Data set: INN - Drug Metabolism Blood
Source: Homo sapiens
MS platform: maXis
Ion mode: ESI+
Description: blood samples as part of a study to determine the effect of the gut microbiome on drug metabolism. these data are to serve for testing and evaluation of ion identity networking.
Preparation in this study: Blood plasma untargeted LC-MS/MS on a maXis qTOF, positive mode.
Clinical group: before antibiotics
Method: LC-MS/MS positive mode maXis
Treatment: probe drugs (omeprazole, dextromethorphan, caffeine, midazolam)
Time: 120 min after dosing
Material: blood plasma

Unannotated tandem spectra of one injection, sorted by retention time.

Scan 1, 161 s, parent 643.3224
strong (>30%): 173.130 643.331 201.121 201.086 580.264 565.261 223.081 452.810 580.934 325.714
medium (5-30%): 614.305 540.902 287.152 436.940

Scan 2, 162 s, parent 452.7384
strong (>30%): 263.139
medium (5-30%): 452.736 264.145 350.173 443.730 361.191 370.198 321.672
weak (<5%): 166.087 312.664 444.232 185.093 299.165 217.135

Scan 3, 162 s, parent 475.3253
strong (>30%): 475.328
medium (5-30%): 86.095 437.057 383.133 320.963 433.960 89.059 299.976 440.714 457.712 322.881 339.014 288.912
weak (<5%): 270.117

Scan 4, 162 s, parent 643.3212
strong (>30%): 201.118 632.983 643.331 576.611 414.923 404.204 282.126 120.077 309.125 638.653 239.148 272.150 577.045 583.109

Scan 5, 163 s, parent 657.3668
strong (>30%): 657.368
medium (5-30%): 383.154 524.820 655.838 558.298 143.078 227.021 317.160 452.202 360.980 263.143 437.222 213.089 360.081

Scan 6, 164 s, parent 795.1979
strong (>30%): 795.206 415.214 781.402 730.620 762.962
medium (5-30%): 110.070 527.744 533.162 239.118 383.176 682.689 327.129 547.937 284.099

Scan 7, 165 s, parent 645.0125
strong (>30%): 645.018 473.167 382.229 368.106
medium (5-30%): 216.101 391.148 169.105 346.120 347.130 205.048 261.053 637.501 642.819 338.092

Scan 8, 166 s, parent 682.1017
strong (>30%): 682.110 368.100 155.081 540.838
medium (5-30%): 554.825 539.594 555.334 528.261 190.083 464.204 558.221 616.505 369.109 627.393

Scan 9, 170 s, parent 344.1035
strong (>30%): 344.105 198.058 151.099
medium (5-30%): 136.073 180.046 168.097 272.111 179.027 181.025
weak (<5%): 135.118 151.077 223.084 193.042 328.083

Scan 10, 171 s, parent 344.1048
strong (>30%): 344.105 198.060
medium (5-30%): 151.099 168.101 149.071 296.105 179.027 180.047 328.077 216.124 121.089 246.929 264.143 301.126

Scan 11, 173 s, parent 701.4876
strong (>30%): 644.013
medium (5-30%): 207.109 618.827 385.940 645.016 177.075 699.776 667.087 471.229 373.088 289.048 371.009 513.984 397.059

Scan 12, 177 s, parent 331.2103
strong (>30%): 331.210 182.061 329.113
medium (5-30%): 150.089 227.116 283.093 314.258 250.949 301.118 299.056 319.967 232.997 161.125 271.959

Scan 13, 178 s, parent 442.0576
strong (>30%): 182.064
medium (5-30%): 362.102 184.057 183.064 151.097 83.021 283.866 297.144 286.985 296.140 86.093 280.114 298.151 363.109

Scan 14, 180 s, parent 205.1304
strong (>30%): 205.133
medium (5-30%): 178.119 171.021 196.137 83.021 152.954

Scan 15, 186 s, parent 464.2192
strong (>30%): 464.217 288.158
medium (5-30%): 297.124 253.093 298.116 404.198 346.092 131.064 178.096 80.947 195.091 203.069 447.233 367.142

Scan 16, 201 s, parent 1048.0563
strong (>30%): 343.205 274.089 344.207 187.143
medium (5-30%): 1042.848 699.654 471.784 245.129 204.096 855.180 703.413 1012.274 1043.194 1028.281

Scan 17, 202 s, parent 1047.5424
strong (>30%): 343.208 215.142 1047.540 328.223
medium (5-30%): 991.630 344.214 574.362 187.142 878.680 228.137 186.080 924.895 574.947 186.168

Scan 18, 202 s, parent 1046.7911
strong (>30%): 343.211
medium (5-30%): 344.210 215.140 459.229 675.396 802.475 328.224 1012.371 776.529 1015.572 366.141 136.074 1042.857 213.156

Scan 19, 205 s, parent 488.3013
strong (>30%): 488.296
weak (<5%): 471.296 413.266 309.197 383.012 443.166 328.005 118.087 468.998 470.281 469.180 407.773 324.892 393.114

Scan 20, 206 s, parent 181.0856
strong (>30%): 181.084 163.077
medium (5-30%): 139.041 128.030

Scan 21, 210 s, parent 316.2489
strong (>30%): 316.250
medium (5-30%): 201.058 182.100 291.943 85.025 258.006 257.183 94.916 182.127 81.069 209.044 257.106 271.109 272.860

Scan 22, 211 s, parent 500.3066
strong (>30%): 464.283 465.286
medium (5-30%): 339.272 354.169 466.279 177.124 464.887 370.204 215.178 208.062 415.146 229.161 328.155 338.249

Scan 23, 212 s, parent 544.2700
strong (>30%): 544.268
medium (5-30%): 329.049 197.158 350.887 502.108 473.425 371.276 448.952 473.019 83.021 377.949 484.867 224.122 141.019

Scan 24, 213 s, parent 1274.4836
strong (>30%): 1274.475 1269.292 1223.242 824.749 1255.915 1270.335 1194.007
medium (5-30%): 1186.981 735.829 1260.414 1233.137 274.086 1122.938 1221.063

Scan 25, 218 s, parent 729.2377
strong (>30%): 517.155 499.144 518.156
medium (5-30%): 500.146 269.046 519.162 287.059
weak (<5%): 323.077 275.067 305.067 501.146 241.054 256.007 520.155

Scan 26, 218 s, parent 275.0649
strong (>30%): 275.065
weak (<5%): 79.959 273.063 273.163

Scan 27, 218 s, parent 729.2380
strong (>30%): 517.153
medium (5-30%): 499.142 518.156 500.146 287.058 519.158 275.065
weak (<5%): 305.069 323.079 269.048 501.146 535.163 521.147 239.036

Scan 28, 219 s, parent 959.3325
strong (>30%): 517.153 499.142
medium (5-30%): 518.156 500.148 729.239 519.159
weak (<5%): 269.048 730.241 501.146 287.059 521.144 731.243 305.070 520.162

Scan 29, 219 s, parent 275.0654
strong (>30%): 275.065
weak (<5%): 256.152 152.949 123.080 185.094 272.786

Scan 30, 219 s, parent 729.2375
strong (>30%): 517.154
medium (5-30%): 518.156 499.143 500.145 519.158 269.047
weak (<5%): 323.080 287.059 305.067 540.169 275.067 535.172 256.004 520.159

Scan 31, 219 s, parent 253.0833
strong (>30%): 253.085 195.134
medium (5-30%): 251.192 109.102 144.173 239.017 191.143 190.163 196.143 133.099 251.147

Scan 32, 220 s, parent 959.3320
strong (>30%): 517.153 499.145
medium (5-30%): 518.156 729.236 500.149
weak (<5%): 519.160 730.242 287.060 269.049 731.242 501.146 521.145 305.071 257.047

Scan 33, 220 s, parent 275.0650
strong (>30%): 275.067
medium (5-30%): 256.260 83.085
weak (<5%): 256.157 92.071 106.085 257.261 265.256 136.046

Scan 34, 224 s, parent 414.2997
strong (>30%): 414.302
medium (5-30%): 339.270 252.154 163.113 190.167 201.166 340.272 254.169 321.254 341.285 175.149 226.143 323.282 121.099

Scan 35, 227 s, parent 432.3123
strong (>30%): 414.301
medium (5-30%): 415.307 339.269 340.271 416.320 321.262 322.264 191.144 229.155 203.145
weak (<5%): 332.215 201.162 121.100 396.285

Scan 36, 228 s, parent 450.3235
strong (>30%): 414.300 415.305
medium (5-30%): 339.269 432.311 321.259 340.271 215.181 416.306
weak (<5%): 201.163 76.038 175.146 278.173 227.181 135.115

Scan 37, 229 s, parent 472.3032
strong (>30%): 472.306
medium (5-30%): 192.193 470.198 185.134 367.660 135.003 304.866 339.986 328.187 340.799 353.837 397.273 418.304 453.342

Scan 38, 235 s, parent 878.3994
strong (>30%): 308.126
medium (5-30%): 593.262 594.267 309.128 326.131
weak (<5%): 811.452 743.851 748.214 876.431 498.151 663.900 782.065 172.109 591.778

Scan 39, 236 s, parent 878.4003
strong (>30%): 308.122
medium (5-30%): 326.144 644.004 593.256 182.082 594.257 845.724 367.994 448.259 309.121 771.429 370.864 760.804 308.061

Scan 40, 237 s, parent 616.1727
strong (>30%): 616.181
medium (5-30%): 557.163 167.938 219.246 555.137 290.008 289.941 417.858 331.957 270.921 332.195 299.145 230.110 540.008

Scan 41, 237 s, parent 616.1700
strong (>30%): 616.174
medium (5-30%): 289.938 498.134 465.092 614.177 540.006 581.176 613.257 443.316 274.932 300.150 370.809 403.039 204.985

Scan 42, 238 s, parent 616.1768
strong (>30%): 616.184 557.165 373.966 567.226 393.966 614.193 415.978 228.907 373.927 540.003 132.986 575.052 254.934 343.056

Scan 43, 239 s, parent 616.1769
strong (>30%): 540.001 455.988 290.929 354.942 616.170 310.988 80.047 502.809 475.992 250.903 253.133 482.243 477.979 174.100

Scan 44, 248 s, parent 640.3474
strong (>30%): 640.349 337.275 556.304 622.344 188.092
medium (5-30%): 206.099 604.315 538.304 557.289 478.304 338.280 558.322 220.037 167.034

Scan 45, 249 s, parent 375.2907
strong (>30%): 357.279
medium (5-30%): 358.280 355.266 263.201 356.264 215.179 339.271 229.196 148.120 136.121 161.133 249.181 373.285 149.135

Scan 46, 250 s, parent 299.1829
strong (>30%): 299.183
medium (5-30%): 137.100 81.068 264.183 210.090 226.109 273.985 282.272 297.184 202.052 264.275 235.128
weak (<5%): 242.246

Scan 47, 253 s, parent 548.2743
strong (>30%): 505.234 548.277 546.255
medium (5-30%): 485.206 361.270 506.239 167.977 487.208 516.257 423.013 507.237 195.000 489.254 546.217

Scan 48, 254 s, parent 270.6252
strong (>30%): 229.107 98.876 254.252 251.200 188.998 266.910 171.029 266.131 221.150 265.136 144.989

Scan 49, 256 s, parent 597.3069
strong (>30%): 337.275
medium (5-30%): 338.280 337.006 258.913 403.056 367.262 478.165 340.181 220.897 353.031 337.319 256.818 263.243 561.296

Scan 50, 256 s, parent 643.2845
strong (>30%): 643.286 283.017
medium (5-30%): 463.219 339.287 641.257 461.200 287.006 540.950 481.237 361.256 318.071 253.041 558.318 615.432

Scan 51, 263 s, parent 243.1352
strong (>30%): 243.134
medium (5-30%): 181.002 239.006 227.188 114.966

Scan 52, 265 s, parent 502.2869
strong (>30%): 459.249 502.289
medium (5-30%): 441.239 460.253 484.280 339.292 195.000 327.184 293.052 163.999 410.324 484.830 277.229 441.037

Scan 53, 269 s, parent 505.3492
strong (>30%): 505.352 503.337
medium (5-30%): 502.286 406.096 243.735 256.931 102.050 280.184 430.104 284.809 317.933 365.304 434.071 120.968

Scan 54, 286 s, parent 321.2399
strong (>30%): 321.243
medium (5-30%): 99.082 319.221 209.153 267.279 319.103 80.021 252.885 146.901 99.040 237.095 135.113
weak (<5%): 198.071 274.850

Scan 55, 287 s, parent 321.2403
strong (>30%): 321.242
medium (5-30%): 319.225 131.083 297.124 273.261
weak (<5%): 217.073 319.097

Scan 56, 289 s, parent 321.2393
strong (>30%): 321.241
medium (5-30%): 319.224
weak (<5%): 167.979 267.275 286.189 283.129 299.138

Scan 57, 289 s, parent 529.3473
strong (>30%): 529.353
medium (5-30%): 307.190 245.153 235.130 407.345 527.350 512.064 363.239 278.232 191.104 155.066 289.182 339.284 511.195

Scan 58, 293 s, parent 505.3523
strong (>30%): 505.353 283.187
medium (5-30%): 503.337 339.253 489.352 225.114 205.155 408.321 491.351 209.108 174.953 109.118 406.963 146.969

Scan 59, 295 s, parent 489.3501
strong (>30%): 487.339 489.350
medium (5-30%): 305.231 175.154 455.354 471.357 377.282 250.183 415.388 204.968 388.148 278.218 265.147 329.250

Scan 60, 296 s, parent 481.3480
strong (>30%): 481.351 339.255
medium (5-30%): 315.176 340.250 460.825 479.364 361.218 205.075 371.165 430.341 440.029 381.326 135.117 315.227

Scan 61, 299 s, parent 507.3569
strong (>30%): 505.347
medium (5-30%): 227.125 504.335 221.154 473.363 319.210 125.094 253.184 377.243 458.164 239.184 488.357 491.387 340.249

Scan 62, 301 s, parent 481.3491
strong (>30%): 481.348
medium (5-30%): 479.342 277.212 339.251 293.251 449.358 411.273 197.940 477.966 195.061 243.054 321.236 467.367 259.128

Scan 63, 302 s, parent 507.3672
strong (>30%): 507.364 339.252 505.351
medium (5-30%): 443.346 463.248 475.329 311.220 232.875 445.377 155.104 209.196 420.051 329.207 441.333

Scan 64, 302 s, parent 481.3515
strong (>30%): 481.349 339.254
medium (5-30%): 479.364 140.068 305.252 128.120 415.331 435.326 421.301 479.307 437.659 175.145 340.251 415.362

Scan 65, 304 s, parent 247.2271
strong (>30%): 124.084 203.138
medium (5-30%): 187.091 125.085 190.085 222.153 221.157 225.083

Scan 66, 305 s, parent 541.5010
strong (>30%): 541.500
medium (5-30%): 317.180 295.279 523.327 490.462 195.135 277.856 458.707 523.492 539.274 302.819 335.310 538.313 289.220

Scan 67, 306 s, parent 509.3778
strong (>30%): 509.379 507.361 493.388
medium (5-30%): 227.123 491.367 475.387 455.361 340.257 473.367 507.320 97.063 317.249 337.244 492.367

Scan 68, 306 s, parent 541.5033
strong (>30%): 541.503
medium (5-30%): 390.348 374.306 502.391 109.100 143.945 383.167 281.206 312.291 297.227 505.281 297.139 503.390 521.316

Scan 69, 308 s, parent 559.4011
strong (>30%): 557.374
medium (5-30%): 503.402 339.249 337.242 557.318 142.939 124.085 501.346 403.155 243.194 433.312 249.221 224.186 507.301

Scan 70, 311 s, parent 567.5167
strong (>30%): 567.515
medium (5-30%): 564.426 310.307 311.305 565.378 531.442 247.169 565.421 311.056 334.215 565.492 513.434 282.276 564.332

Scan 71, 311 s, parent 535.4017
strong (>30%): 535.398 533.378
medium (5-30%): 519.415 518.404 339.255 279.232 125.055 351.770 389.268 465.397 445.348 401.305 403.366 199.110

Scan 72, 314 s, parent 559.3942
strong (>30%): 559.397 557.378
medium (5-30%): 361.231 263.238 337.238 97.101 245.225
weak (<5%): 179.143 335.223 281.247 543.469 83.089 189.167 339.253

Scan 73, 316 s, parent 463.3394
strong (>30%): 463.339 183.100
medium (5-30%): 461.325 461.350 239.162 303.226 93.100 293.203 419.354 209.113 183.059 429.340 369.311 179.179

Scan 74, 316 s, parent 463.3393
strong (>30%): 183.099 463.339 303.231 461.331
medium (5-30%): 431.354 211.130 295.223 460.349 212.133 223.169 239.164 134.033 319.267 233.154

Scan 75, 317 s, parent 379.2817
strong (>30%): 377.322 379.284
medium (5-30%): 339.163 182.059 183.168 313.218 264.080 214.027 352.190 197.045 305.179 338.160 189.005 194.020

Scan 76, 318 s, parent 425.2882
strong (>30%): 425.285 387.324
medium (5-30%): 97.105 234.183 405.341 359.345 244.983 309.227 83.087 261.214 377.334 274.150 373.258 272.247

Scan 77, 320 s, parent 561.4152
strong (>30%): 561.412
medium (5-30%): 559.397 339.253
weak (<5%): 282.281 310.306 417.370 322.134 199.137 338.240 558.387 337.222 527.416 171.114 379.319

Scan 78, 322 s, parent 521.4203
strong (>30%): 521.423 503.410 465.370 391.354 501.393 519.368 504.416 519.403
medium (5-30%): 223.170 502.402 369.285 518.387 147.118 407.317

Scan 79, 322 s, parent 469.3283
strong (>30%): 469.332 415.362
medium (5-30%): 432.355 111.116 433.372 416.210 123.081 416.360 246.158 245.228 222.155 321.275 391.365 434.370

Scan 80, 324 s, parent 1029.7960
strong (>30%): 561.413 562.415
medium (5-30%): 491.370 583.400 563.422 559.399 492.374
weak (<5%): 513.353 621.347 595.348 347.298 566.379 865.234 489.356

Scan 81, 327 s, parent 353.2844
strong (>30%): 331.305 77.006 331.177 313.289 144.998 335.256
medium (5-30%): 109.104 308.755 310.236 316.270 80.946 131.087 351.154 163.144

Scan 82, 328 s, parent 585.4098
strong (>30%): 361.232 585.410
medium (5-30%): 362.237 583.394
weak (<5%): 363.235 337.232 327.225 269.141 303.156 413.301 287.162 298.127 582.375 311.309

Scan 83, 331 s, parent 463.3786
strong (>30%): 463.375
medium (5-30%): 461.364 445.372 417.374
weak (<5%): 339.223 303.234 207.168 461.407 460.351 181.089 181.153 187.020 173.136 269.136

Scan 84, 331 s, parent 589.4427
strong (>30%): 589.445 587.550
medium (5-30%): 339.253 586.422 587.421 362.234 573.450 361.234 279.232 309.206 337.235 277.217 575.472 574.444

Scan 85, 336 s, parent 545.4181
strong (>30%): 543.404 545.418
medium (5-30%): 506.428 282.254 507.431 300.255 121.101 527.402 85.102 530.433 147.127 542.544 487.302 254.259

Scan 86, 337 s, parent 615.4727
strong (>30%): 613.444 337.228 339.250
medium (5-30%): 335.223 299.256 297.236 593.110 300.263 295.225 581.380 340.296 599.466 475.349 205.016

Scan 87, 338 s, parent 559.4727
strong (>30%): 557.461 559.480 339.249
medium (5-30%): 557.373 521.360 282.185 263.157 539.459 173.133 219.207 401.353 278.145 95.081 332.147

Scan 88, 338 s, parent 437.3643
strong (>30%): 437.362
medium (5-30%): 80.948 391.352 83.021 343.182 398.324 179.140 277.250 81.067 414.218 308.234 227.055 263.250 388.963

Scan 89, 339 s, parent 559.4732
strong (>30%): 559.466 557.455
medium (5-30%): 95.083 541.466 542.465 205.194 207.214 393.306 187.982 235.178 259.204 523.450 165.129 251.205

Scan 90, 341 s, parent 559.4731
strong (>30%): 559.468 541.452 557.450
medium (5-30%): 95.084 341.211 331.259 449.356 463.371 119.085 429.373 443.384 523.447 400.380 293.242

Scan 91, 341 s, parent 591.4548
strong (>30%): 591.456 577.485 559.474 589.445
medium (5-30%): 339.249 279.227 575.469 435.350 391.361 557.460 403.353 375.361 139.110 588.558
